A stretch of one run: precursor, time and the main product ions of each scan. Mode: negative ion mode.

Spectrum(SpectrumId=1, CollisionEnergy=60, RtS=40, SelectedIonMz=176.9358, msms=[(78.959, 100.0), (158.926, 9.3), (176.936, 7.3)])

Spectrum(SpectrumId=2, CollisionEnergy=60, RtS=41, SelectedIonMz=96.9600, msms=[(78.959, 100.0), (96.960, 4.5)])

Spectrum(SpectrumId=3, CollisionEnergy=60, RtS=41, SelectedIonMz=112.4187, msms=[(68.996, 100.0)])

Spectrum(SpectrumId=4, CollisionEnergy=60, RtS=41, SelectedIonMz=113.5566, msms=[(68.996, 100.0), (69.999, 89.4)])

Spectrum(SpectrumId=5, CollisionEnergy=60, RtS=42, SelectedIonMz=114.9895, msms=[(68.996, 100.0)])

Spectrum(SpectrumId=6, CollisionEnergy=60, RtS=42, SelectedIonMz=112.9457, msms=[(68.996, 100.0)])

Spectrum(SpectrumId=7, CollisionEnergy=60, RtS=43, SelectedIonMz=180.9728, msms=[(68.996, 100.0), (112.986, 31.6), (86.986, 20.6), (78.959, 11.6), (96.970, 6.1)])

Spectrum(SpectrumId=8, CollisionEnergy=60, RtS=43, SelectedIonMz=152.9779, msms=[(68.996, 100.0), (109.030, 87.3), (112.986, 29.6), (108.022, 23.8), (58.992, 16.0)])

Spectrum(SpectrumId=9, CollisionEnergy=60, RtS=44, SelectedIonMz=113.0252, msms=[(68.996, 100.0)])

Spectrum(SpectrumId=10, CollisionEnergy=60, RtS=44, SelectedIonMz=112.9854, msms=[(68.996, 100.0)])

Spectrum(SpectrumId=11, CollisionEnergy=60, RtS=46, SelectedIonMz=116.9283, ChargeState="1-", msms=[(116.929, 100.0), (99.926, 91.4)])

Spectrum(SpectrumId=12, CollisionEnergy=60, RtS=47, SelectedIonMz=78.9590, msms=[(78.959, 100.0), (62.964, 0.7)])

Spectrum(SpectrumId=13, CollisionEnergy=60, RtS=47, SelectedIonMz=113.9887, msms=[(68.996, 100.0), (69.999, 94.0), (113.989, 4.5)])

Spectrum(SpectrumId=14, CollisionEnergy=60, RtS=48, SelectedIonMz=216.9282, msms=[(78.959, 100.0), (96.970, 47.7), (96.960, 8.3)])

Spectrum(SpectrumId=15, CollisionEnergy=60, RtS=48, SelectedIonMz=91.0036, msms=[(75.404, 100.0), (68.606, 94.0), (59.062, 91.4), (63.081, 85.4), (74.773, 84.6), (62.184, 78.2), (69.466, 77.7)])

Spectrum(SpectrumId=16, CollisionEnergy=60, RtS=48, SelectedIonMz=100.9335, msms=[(100.934, 100.0), (83.931, 19.8), (73.029, 4.4), (59.014, 1.6), (70.962, 1.3)])

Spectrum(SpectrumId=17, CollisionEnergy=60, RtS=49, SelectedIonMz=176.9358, msms=[(78.959, 100.0), (158.925, 9.5), (176.936, 6.6)])

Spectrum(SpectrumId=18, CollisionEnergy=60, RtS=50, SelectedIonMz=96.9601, msms=[(78.959, 100.0), (96.960, 4.2)])

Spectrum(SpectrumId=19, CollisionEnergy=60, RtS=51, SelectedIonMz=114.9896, msms=[(68.996, 100.0), (97.931, 21.3), (78.959, 5.4)])

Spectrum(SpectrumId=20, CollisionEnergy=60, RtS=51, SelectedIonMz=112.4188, msms=[(68.996, 100.0)])

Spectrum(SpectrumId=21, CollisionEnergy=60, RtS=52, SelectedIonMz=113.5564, msms=[(68.996, 100.0), (69.999, 89.2)])

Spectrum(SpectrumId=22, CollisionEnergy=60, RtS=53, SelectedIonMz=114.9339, msms=[(68.996, 100.0), (114.934, 27.3), (97.931, 23.0), (78.959, 4.6)])

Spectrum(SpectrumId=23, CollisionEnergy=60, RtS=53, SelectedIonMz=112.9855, msms=[(68.996, 100.0)])

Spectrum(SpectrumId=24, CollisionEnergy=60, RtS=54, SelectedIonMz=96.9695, msms=[(78.959, 100.0), (96.970, 9.6)])

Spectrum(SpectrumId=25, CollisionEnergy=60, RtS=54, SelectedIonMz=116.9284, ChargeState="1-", msms=[(116.929, 100.0), (99.926, 86.9)])

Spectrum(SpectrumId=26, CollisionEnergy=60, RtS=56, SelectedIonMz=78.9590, msms=[(78.959, 100.0), (62.964, 0.8)])

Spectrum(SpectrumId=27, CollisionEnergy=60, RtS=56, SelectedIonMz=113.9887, msms=[(68.996, 100.0), (69.999, 92.7), (113.989, 4.5)])

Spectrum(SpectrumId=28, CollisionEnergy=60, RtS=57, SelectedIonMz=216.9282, msms=[(78.959, 100.0), (96.970, 42.4), (96.960, 6.3)])

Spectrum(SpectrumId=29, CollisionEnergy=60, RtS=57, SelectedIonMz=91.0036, msms=[(87.748, 100.0), (63.806, 81.5), (63.362, 75.4), (55.084, 71.0)])

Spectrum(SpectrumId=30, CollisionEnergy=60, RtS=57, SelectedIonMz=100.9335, msms=[(100.934, 100.0), (83.931, 17.0), (73.030, 3.5), (59.014, 2.6)])

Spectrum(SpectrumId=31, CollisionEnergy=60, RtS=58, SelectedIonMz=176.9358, msms=[(78.959, 100.0), (158.926, 9.5), (176.936, 6.6)])

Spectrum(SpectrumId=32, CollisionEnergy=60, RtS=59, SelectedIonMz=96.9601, msms=[(78.959, 100.0)])

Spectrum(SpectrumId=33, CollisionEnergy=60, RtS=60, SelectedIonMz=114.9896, msms=[(68.996, 100.0), (97.931, 24.5)])

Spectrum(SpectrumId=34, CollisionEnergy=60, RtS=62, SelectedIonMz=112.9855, msms=[(68.996, 100.0)])

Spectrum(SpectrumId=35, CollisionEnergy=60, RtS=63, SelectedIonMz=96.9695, msms=[(78.959, 100.0), (96.970, 8.8)])

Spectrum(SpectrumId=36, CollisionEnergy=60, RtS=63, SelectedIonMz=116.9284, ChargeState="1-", msms=[(116.929, 100.0), (99.926, 90.8)])

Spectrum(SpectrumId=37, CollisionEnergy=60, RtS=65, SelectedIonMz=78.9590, msms=[(78.959, 100.0), (62.964, 0.8)])

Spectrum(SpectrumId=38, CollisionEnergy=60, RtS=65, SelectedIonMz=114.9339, msms=[(68.996, 100.0), (114.934, 32.7), (97.931, 29.2), (78.959, 5.0)])

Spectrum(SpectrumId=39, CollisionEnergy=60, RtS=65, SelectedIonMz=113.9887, msms=[(68.996, 100.0), (69.999, 95.3), (113.989, 5.3)])

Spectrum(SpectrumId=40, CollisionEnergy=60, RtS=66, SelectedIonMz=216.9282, msms=[(78.959, 100.0), (96.970, 44.0), (96.960, 6.9)])

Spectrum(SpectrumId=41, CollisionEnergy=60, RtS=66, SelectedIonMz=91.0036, msms=[(86.650, 100.0), (66.783, 98.2), (68.271, 88.8), (55.349, 80.3), (53.869, 79.8), (70.896, 74.6)])

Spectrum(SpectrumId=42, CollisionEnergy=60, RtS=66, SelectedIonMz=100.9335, msms=[(100.934, 100.0), (83.931, 15.6), (73.029, 2.8), (59.014, 1.7)])

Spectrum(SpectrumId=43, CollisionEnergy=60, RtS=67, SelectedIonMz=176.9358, msms=[(78.959, 100.0), (158.925, 10.5), (176.936, 5.6)])

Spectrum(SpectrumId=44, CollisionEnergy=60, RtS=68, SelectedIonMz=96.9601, msms=[(78.959, 100.0)])

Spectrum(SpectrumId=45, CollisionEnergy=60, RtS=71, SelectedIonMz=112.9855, msms=[(68.996, 100.0)])

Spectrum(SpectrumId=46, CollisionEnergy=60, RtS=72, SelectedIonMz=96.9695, msms=[(78.959, 100.0), (96.970, 9.2)])

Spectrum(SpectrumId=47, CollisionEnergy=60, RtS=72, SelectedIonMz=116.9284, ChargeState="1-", msms=[(116.929, 100.0), (99.926, 94.2)])

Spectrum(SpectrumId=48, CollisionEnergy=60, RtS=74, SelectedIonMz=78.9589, msms=[(78.959, 100.0), (62.964, 0.8)])

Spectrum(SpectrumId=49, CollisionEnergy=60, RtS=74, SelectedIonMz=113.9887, msms=[(68.996, 100.0), (69.999, 94.2), (113.989, 4.8)])

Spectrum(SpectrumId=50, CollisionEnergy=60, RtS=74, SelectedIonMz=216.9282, msms=[(78.959, 100.0), (96.970, 43.4), (96.960, 7.6)])

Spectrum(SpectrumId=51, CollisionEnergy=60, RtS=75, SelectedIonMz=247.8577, msms=[(78.959, 100.0), (247.858, 83.1), (191.933, 4.7)])

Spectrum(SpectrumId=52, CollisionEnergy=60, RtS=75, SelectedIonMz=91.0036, msms=[(80.716, 100.0), (63.236, 89.1), (82.260, 87.1), (78.313, 85.2), (52.310, 83.8), (59.951, 74.2)])

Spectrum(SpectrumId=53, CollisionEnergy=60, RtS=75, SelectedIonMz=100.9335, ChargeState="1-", msms=[(100.934, 100.0), (83.931, 14.5), (73.029, 3.1), (59.014, 1.5), (97.878, 1.0)])

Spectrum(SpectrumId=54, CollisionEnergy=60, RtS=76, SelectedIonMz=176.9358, msms=[(78.959, 100.0), (158.925, 9.3), (176.936, 6.0)])

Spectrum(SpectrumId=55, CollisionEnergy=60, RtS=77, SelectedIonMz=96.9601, msms=[(78.959, 100.0)])

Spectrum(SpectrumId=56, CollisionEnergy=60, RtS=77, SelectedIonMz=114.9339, msms=[(68.996, 100.0), (114.934, 34.6), (97.931, 27.4), (78.959, 4.3)])

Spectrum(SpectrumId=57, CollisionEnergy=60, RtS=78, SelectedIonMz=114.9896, msms=[(68.996, 100.0), (97.931, 28.6), (78.959, 4.6)])

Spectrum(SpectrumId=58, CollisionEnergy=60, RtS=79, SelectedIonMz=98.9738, msms=[(80.963, 100.0), (78.959, 37.5), (98.974, 14.5), (81.953, 6.1)])

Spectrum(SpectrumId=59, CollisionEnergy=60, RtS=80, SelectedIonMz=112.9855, msms=[(68.996, 100.0)])

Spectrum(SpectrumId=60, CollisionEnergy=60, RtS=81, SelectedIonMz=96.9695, msms=[(78.959, 100.0), (96.970, 8.9)])

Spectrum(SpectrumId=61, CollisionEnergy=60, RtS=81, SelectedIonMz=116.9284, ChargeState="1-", msms=[(116.929, 100.0), (99.926, 94.0)])

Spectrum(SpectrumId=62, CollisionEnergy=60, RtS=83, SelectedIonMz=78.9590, msms=[(78.959, 100.0), (62.964, 1.0)])

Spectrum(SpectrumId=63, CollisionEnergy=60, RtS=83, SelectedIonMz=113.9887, msms=[(68.996, 100.0), (69.999, 93.3), (113.989, 4.7)])

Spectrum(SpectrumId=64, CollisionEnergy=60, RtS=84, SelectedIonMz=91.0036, msms=[(74.437, 100.0), (75.100, 82.5), (57.860, 81.3), (51.753, 76.2)])

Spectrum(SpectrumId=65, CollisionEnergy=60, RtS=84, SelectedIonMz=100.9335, msms=[(100.934, 100.0), (83.931, 15.8), (73.029, 2.9), (59.014, 2.3), (55.894, 0.9)])

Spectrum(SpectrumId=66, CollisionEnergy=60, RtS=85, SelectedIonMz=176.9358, msms=[(78.959, 100.0), (158.926, 9.7), (176.936, 8.1)])

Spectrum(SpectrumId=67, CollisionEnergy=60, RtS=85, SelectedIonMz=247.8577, msms=[(78.959, 100.0), (247.858, 71.9), (185.902, 4.5)])

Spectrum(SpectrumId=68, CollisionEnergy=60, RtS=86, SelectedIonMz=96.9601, msms=[(78.959, 100.0)])

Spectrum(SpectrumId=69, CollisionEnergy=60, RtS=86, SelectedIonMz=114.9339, msms=[(68.996, 100.0), (114.934, 35.9), (97.931, 32.4), (78.959, 5.8)])

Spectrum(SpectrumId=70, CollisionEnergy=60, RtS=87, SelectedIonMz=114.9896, msms=[(68.996, 100.0), (97.931, 26.5), (78.959, 4.8)])

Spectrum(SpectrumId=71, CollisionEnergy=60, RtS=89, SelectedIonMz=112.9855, msms=[(68.996, 100.0)])

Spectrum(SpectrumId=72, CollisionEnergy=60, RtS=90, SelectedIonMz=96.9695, msms=[(78.959, 100.0), (96.970, 9.3)])

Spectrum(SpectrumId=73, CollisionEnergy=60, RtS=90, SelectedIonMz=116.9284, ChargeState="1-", msms=[(116.929, 100.0), (99.926, 97.9)])

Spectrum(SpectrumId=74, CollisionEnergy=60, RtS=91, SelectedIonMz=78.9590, msms=[(78.959, 100.0), (62.964, 0.9)])

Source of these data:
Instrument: Thermo Q Exactive Orbitrap
Run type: standard
Material: salicylic acid, abscisic acid, jasmonic acid, hydroxytyrosol mix
Method: negative mode
Sample: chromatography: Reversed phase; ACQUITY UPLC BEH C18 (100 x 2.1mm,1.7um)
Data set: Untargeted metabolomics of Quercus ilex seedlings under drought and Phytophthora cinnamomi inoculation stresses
